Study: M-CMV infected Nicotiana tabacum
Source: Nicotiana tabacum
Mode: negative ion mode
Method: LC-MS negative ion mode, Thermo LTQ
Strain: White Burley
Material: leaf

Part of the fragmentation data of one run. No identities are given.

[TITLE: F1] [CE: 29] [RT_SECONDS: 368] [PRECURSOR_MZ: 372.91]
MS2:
331.45, 3.86
341.32, 100.00
342.34, 4.12
355.14, 9.53
356.22, 4.04
359.34, 25.93
360.26, 3.13

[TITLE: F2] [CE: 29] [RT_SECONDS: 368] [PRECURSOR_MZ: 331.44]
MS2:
313.39, 100.00
314.35, 22.12
331.33, 26.07

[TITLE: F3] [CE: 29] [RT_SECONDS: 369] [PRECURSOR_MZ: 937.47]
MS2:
540.32, 8.54
555.28, 92.43
627.33, 5.15
628.27, 2.09
907.60, 100.00
908.71, 6.84

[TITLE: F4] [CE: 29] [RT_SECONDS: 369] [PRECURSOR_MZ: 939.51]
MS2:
540.25, 4.10
541.22, 2.77
555.33, 79.15
556.28, 49.29
627.32, 5.75
628.27, 4.79
907.62, 100.00
908.60, 74.02
909.63, 36.72

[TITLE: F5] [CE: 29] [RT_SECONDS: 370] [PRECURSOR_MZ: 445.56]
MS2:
161.86, 7.87
176.93, 19.73
190.98, 11.79
295.27, 5.30
313.37, 100.00
314.36, 18.63
331.29, 19.40
332.40, 4.53
415.37, 39.40
416.42, 12.50
427.41, 15.47
428.49, 5.03

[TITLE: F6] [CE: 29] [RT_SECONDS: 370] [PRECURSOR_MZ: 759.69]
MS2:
627.59, 100.00
628.63, 41.02

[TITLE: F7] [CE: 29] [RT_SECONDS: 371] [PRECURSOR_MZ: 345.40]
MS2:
313.31, 100.00
314.32, 21.62
331.29, 27.88
332.33, 7.39

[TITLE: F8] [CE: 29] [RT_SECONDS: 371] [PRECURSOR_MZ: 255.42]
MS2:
132.91, 0.72
209.06, 0.68
209.88, 1.03
211.07, 1.81
212.15, 0.77
226.10, 0.59
236.14, 1.07
237.22, 11.05
238.02, 1.40
239.13, 1.00
255.22, 100.00

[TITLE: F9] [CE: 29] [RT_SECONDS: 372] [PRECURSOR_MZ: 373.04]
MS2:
331.26, 3.40
341.37, 100.00
342.38, 17.68
354.63, 4.02
355.34, 9.41
356.25, 4.51
359.35, 30.05
360.37, 6.08
373.36, 3.94

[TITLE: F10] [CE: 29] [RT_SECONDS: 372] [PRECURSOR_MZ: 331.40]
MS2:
313.33, 100.00
314.23, 23.33
331.35, 26.29

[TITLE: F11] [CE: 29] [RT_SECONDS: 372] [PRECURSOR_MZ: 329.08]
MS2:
170.91, 2.82
211.22, 5.05
229.16, 2.51
255.11, 7.21
284.28, 3.66
293.29, 4.22
295.33, 2.49
297.39, 2.11
298.46, 2.54
310.12, 4.72
311.29, 100.00
312.35, 17.41
313.41, 2.60
329.16, 13.71

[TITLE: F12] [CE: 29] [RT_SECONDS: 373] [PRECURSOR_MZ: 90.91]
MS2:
58.94, 0.81
70.92, 1.24
88.90, 1.78
90.79, 100.00

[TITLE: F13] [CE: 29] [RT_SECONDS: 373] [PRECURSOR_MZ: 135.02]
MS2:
90.74, 100.00
116.89, 2.00
134.82, 15.05

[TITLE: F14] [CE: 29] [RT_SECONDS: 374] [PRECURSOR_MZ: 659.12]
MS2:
255.25, 100.00
328.78, 2.48
627.65, 21.12
641.59, 8.06

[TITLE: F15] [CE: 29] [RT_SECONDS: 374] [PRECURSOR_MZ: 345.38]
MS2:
313.36, 100.00
314.34, 19.52
331.32, 28.30
332.40, 7.08

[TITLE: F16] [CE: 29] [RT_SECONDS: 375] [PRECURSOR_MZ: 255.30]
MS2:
237.22, 11.57
238.20, 1.37
255.24, 100.00

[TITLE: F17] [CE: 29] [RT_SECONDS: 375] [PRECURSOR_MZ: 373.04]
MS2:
255.16, 6.33
323.22, 2.11
328.62, 6.44
331.36, 2.03
341.44, 100.00
342.36, 22.67
355.10, 21.57
356.35, 4.93
357.30, 2.27
359.37, 31.76
360.63, 4.80
373.31, 9.61

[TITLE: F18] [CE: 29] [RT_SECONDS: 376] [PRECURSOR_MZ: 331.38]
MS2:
313.27, 100.00
314.21, 23.74
331.39, 28.20

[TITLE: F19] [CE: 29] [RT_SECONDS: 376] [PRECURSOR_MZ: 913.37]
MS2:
255.27, 5.53
269.20, 2.05
277.21, 23.96
287.18, 4.32
300.90, 3.57
305.07, 3.53
361.27, 5.89
379.22, 100.00
397.17, 56.15
415.26, 6.54
543.37, 4.24
565.22, 2.52
633.00, 2.38
635.18, 93.31
653.23, 30.18
656.65, 7.50
657.30, 89.65
674.66, 2.98
675.33, 29.25

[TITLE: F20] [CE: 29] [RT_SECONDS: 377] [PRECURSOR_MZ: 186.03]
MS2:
88.00, 3.11
88.82, 3.79
89.74, 8.73
90.86, 17.82
91.75, 30.40
92.76, 19.41
93.74, 5.26
103.90, 5.06
109.89, 5.36
111.70, 2.76
114.83, 4.83
115.78, 21.22
116.91, 12.19
120.88, 3.55
121.86, 16.92
122.92, 13.99
123.86, 31.59
124.95, 14.14
133.84, 3.49
134.78, 7.70
135.74, 7.60
140.89, 6.52
141.90, 3.59
145.95, 13.83
146.94, 37.70
147.97, 40.94
149.02, 6.89
152.95, 2.78
154.05, 5.63
154.99, 8.97
155.90, 6.14
165.02, 3.90
165.90, 56.49
166.85, 100.00
167.99, 38.48
169.16, 2.64

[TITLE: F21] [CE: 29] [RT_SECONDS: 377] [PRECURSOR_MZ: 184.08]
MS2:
68.78, 5.41
88.83, 34.94
89.84, 12.89
90.83, 15.94
91.82, 13.37
92.93, 8.48
104.92, 2.83
110.56, 3.56
114.71, 6.19
115.86, 10.64
119.82, 6.13
120.82, 22.69
121.90, 11.84
122.79, 15.25
123.94, 11.56
131.78, 5.02
132.79, 8.14
133.85, 8.42
134.85, 3.79
138.95, 17.81
139.88, 15.88
141.03, 10.64
145.04, 17.35
145.87, 39.65
146.98, 42.72
147.89, 12.46
151.20, 3.45
152.25, 5.12
152.94, 9.53
154.04, 13.07
154.94, 2.81
164.06, 11.02
164.98, 68.99
165.88, 100.00
167.12, 5.18
170.99, 5.68

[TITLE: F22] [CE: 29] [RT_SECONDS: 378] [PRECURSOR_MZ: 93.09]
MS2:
60.78, 1.17
92.75, 100.00

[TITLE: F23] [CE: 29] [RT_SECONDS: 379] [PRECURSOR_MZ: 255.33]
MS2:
100.99, 0.75
110.95, 1.06
142.19, 0.90
165.98, 1.01
166.90, 1.37
169.01, 2.88
171.13, 2.81
184.77, 2.07
191.99, 0.65
192.98, 0.96
195.20, 0.65
209.96, 1.00
211.01, 5.37
211.96, 2.14
213.00, 4.38
222.08, 2.61
223.16, 1.44
224.82, 1.01
226.96, 1.14
234.25, 1.30
236.05, 5.77
237.12, 23.06
238.20, 1.75
239.19, 1.14
240.56, 3.81
241.19, 0.59
249.04, 2.00
255.14, 100.00

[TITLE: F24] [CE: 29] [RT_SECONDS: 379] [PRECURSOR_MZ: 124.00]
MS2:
59.74, 6.53
60.76, 4.26
61.74, 85.65
79.15, 18.22
79.77, 73.86
80.92, 2.78
90.77, 16.62
91.87, 11.58
92.67, 5.18
94.75, 3.37
96.92, 4.16
104.09, 33.64
104.84, 35.55
105.71, 5.07
123.87, 100.00

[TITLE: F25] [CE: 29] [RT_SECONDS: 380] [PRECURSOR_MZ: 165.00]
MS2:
59.79, 5.07
60.61, 7.70
72.86, 5.97
73.89, 27.25
74.84, 16.87
75.81, 9.86
83.80, 7.98
84.83, 5.23
86.80, 21.04
91.94, 6.40
92.84, 36.60
99.82, 13.76
100.82, 31.08
101.75, 24.78
102.92, 22.57
103.90, 5.71
105.78, 5.30
114.91, 6.16
117.92, 5.86
118.94, 7.78
120.02, 6.53
120.92, 75.00
121.81, 7.67
131.81, 10.11
132.88, 53.37
133.91, 22.88
135.02, 7.89
135.99, 30.18
136.99, 100.00
137.98, 7.07
145.89, 6.66
146.86, 36.62
148.13, 15.17
148.87, 63.23
149.92, 11.87
164.98, 31.30

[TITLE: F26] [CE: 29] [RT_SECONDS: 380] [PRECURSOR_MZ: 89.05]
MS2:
70.89, 0.60
74.93, 0.13
88.76, 100.00

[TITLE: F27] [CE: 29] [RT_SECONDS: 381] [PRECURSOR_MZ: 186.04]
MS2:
71.69, 3.58
72.74, 4.21
87.81, 3.96
88.89, 6.79
89.88, 9.60
90.70, 20.19
91.84, 22.16
92.75, 19.93
93.88, 4.35
102.91, 4.66
103.91, 4.16
110.68, 9.24
114.93, 4.32
115.81, 19.81
116.76, 8.98
121.77, 14.67
122.91, 18.59
123.84, 32.18
124.82, 27.81
134.90, 7.04
135.88, 7.07
136.85, 3.50
139.79, 3.85
140.88, 17.24
145.85, 11.85
147.04, 41.99
147.85, 36.06
149.00, 15.20
152.98, 4.18
153.86, 8.41
155.04, 7.03
164.84, 5.87
165.80, 25.95
166.92, 100.00
167.84, 47.36
186.05, 5.85

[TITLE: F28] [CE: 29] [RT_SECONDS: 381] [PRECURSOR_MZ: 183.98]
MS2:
68.72, 7.51
88.75, 54.93
89.72, 12.33
90.85, 9.89
91.76, 13.57
92.78, 7.82
101.95, 3.97
102.92, 4.44
110.60, 4.09
114.86, 9.83
115.76, 16.21
119.90, 12.60
120.78, 26.10
121.89, 8.75
122.89, 15.54
123.86, 16.52
131.96, 10.27
132.83, 12.38
133.93, 6.37
135.03, 4.33
138.76, 23.05
139.87, 10.75
140.93, 10.22
144.87, 20.30
145.99, 46.83
146.86, 30.74
147.86, 5.97
150.93, 5.09
152.22, 6.19
153.04, 18.08
154.03, 9.54
155.07, 11.46
163.96, 15.20
164.76, 62.50
165.85, 100.00
170.97, 9.75

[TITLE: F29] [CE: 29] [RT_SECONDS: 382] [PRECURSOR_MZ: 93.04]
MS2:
61.89, 0.22
92.84, 100.00

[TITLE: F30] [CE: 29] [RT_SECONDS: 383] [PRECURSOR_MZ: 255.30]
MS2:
87.79, 2.96
89.06, 0.83
113.87, 2.87
128.91, 1.95
148.56, 1.49
149.63, 1.46
158.15, 3.37
161.11, 2.33
162.35, 1.86
166.87, 1.49
169.84, 5.45
178.14, 2.63
180.09, 5.63
180.95, 3.64
187.09, 1.12
193.03, 3.78
195.98, 0.93
209.08, 3.13
210.80, 4.49
214.86, 2.81
221.89, 3.33
222.99, 5.16
224.99, 1.77
226.06, 1.02
229.03, 3.54
235.75, 4.83
237.01, 30.54
238.22, 8.01
239.84, 3.46
255.34, 100.00

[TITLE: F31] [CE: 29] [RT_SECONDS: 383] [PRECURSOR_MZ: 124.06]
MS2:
59.72, 8.49
60.71, 4.49
61.63, 100.00
79.20, 17.74
79.81, 64.55
90.92, 3.48
91.92, 9.94
103.87, 16.14
104.75, 44.46
105.90, 9.29
123.94, 66.29

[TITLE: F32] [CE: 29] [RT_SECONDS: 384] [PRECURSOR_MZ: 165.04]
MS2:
59.91, 5.22
60.85, 9.82
72.96, 3.06
73.82, 23.62
74.88, 22.46
75.81, 8.94
83.80, 3.77
84.93, 3.08
86.80, 12.72
90.85, 5.01
91.74, 6.73
92.79, 23.97
99.94, 7.20
100.91, 20.35
101.97, 22.42
102.95, 17.29
103.84, 4.86
104.72, 4.35
105.94, 3.86
114.84, 4.57
117.75, 7.91
119.00, 8.82
120.76, 41.28
121.93, 4.68
131.78, 8.80
132.86, 32.13
133.92, 13.15
134.78, 8.58
135.82, 13.59
136.78, 100.00
137.81, 5.59
146.14, 5.87
146.94, 20.52
148.82, 50.44
149.82, 7.20
164.95, 25.46

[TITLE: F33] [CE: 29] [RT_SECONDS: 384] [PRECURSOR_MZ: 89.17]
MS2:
87.78, 6.23
88.73, 100.00

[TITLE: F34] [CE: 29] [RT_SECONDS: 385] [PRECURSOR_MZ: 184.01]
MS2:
68.80, 6.59
88.83, 43.75
89.75, 19.79
90.82, 20.21
91.84, 17.26
92.86, 9.07
102.97, 4.92
109.48, 6.19
110.53, 6.39
114.92, 7.02
115.87, 14.56
120.95, 25.71
121.78, 5.78
122.87, 10.84
124.03, 15.28
127.75, 6.13
131.85, 12.71
132.72, 24.98
133.72, 9.38
138.85, 37.43
139.98, 23.96
140.98, 18.04
144.98, 20.07
145.97, 32.54
146.98, 36.60
147.71, 7.04
150.83, 6.11
152.72, 11.30
153.78, 10.89
154.98, 17.35
164.08, 14.58
164.98, 53.17
165.91, 100.00
167.09, 7.00
170.83, 8.45
184.01, 7.31

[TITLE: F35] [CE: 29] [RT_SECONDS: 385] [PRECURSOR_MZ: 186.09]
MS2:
73.72, 4.61
87.45, 3.55
89.83, 4.33
90.80, 16.71
91.77, 29.05
92.65, 19.51
93.87, 7.49
103.82, 5.51
104.84, 3.08
109.88, 9.34
114.82, 5.15
115.81, 19.54
116.87, 8.08
117.86, 3.29
121.00, 6.35
121.86, 6.96
122.91, 18.51
123.83, 44.78
124.97, 31.98
134.64, 13.57
135.86, 9.67
139.68, 6.04
140.91, 24.68
141.83, 7.10
145.92, 8.96
146.87, 55.47
147.95, 43.53
149.04, 12.37
152.99, 3.41
154.37, 8.43
155.13, 7.00
165.97, 37.60
166.87, 100.00
167.79, 41.31
168.95, 9.72
186.03, 6.89

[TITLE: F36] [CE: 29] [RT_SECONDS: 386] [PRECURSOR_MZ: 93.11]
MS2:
72.90, 0.74
73.80, 1.45
92.80, 100.00

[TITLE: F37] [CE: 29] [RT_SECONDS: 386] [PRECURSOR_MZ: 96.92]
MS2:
52.70, 3.32
96.72, 100.00

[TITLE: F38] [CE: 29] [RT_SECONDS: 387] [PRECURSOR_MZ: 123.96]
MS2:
59.62, 6.82
60.87, 6.93
61.69, 100.00
79.56, 69.71
90.77, 4.89
91.88, 8.71
92.88, 6.73
103.84, 14.81
104.87, 47.75
105.85, 4.31
123.76, 56.21

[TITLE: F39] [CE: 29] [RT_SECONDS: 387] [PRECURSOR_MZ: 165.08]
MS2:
59.70, 7.64
60.83, 7.39
73.73, 29.61
74.88, 19.90
75.89, 6.73
83.82, 4.59
86.72, 12.40
89.74, 4.36
90.70, 4.52
91.79, 5.68
92.89, 30.13
99.70, 7.20
100.86, 21.45
101.91, 58.94
102.89, 23.47
104.97, 5.07
105.93, 6.30
114.77, 13.93
117.86, 7.27
118.90, 7.53
119.90, 6.11
120.81, 41.19
121.93, 7.43
131.86, 7.06
132.88, 43.21
134.00, 24.50
134.91, 9.99
136.00, 31.96
136.87, 100.00
137.77, 4.93
145.94, 8.93
146.89, 23.67
148.08, 7.86
148.97, 55.13
149.91, 5.75
164.97, 34.47

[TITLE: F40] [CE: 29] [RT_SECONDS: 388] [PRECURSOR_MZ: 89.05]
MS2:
87.83, 13.44
88.74, 100.00
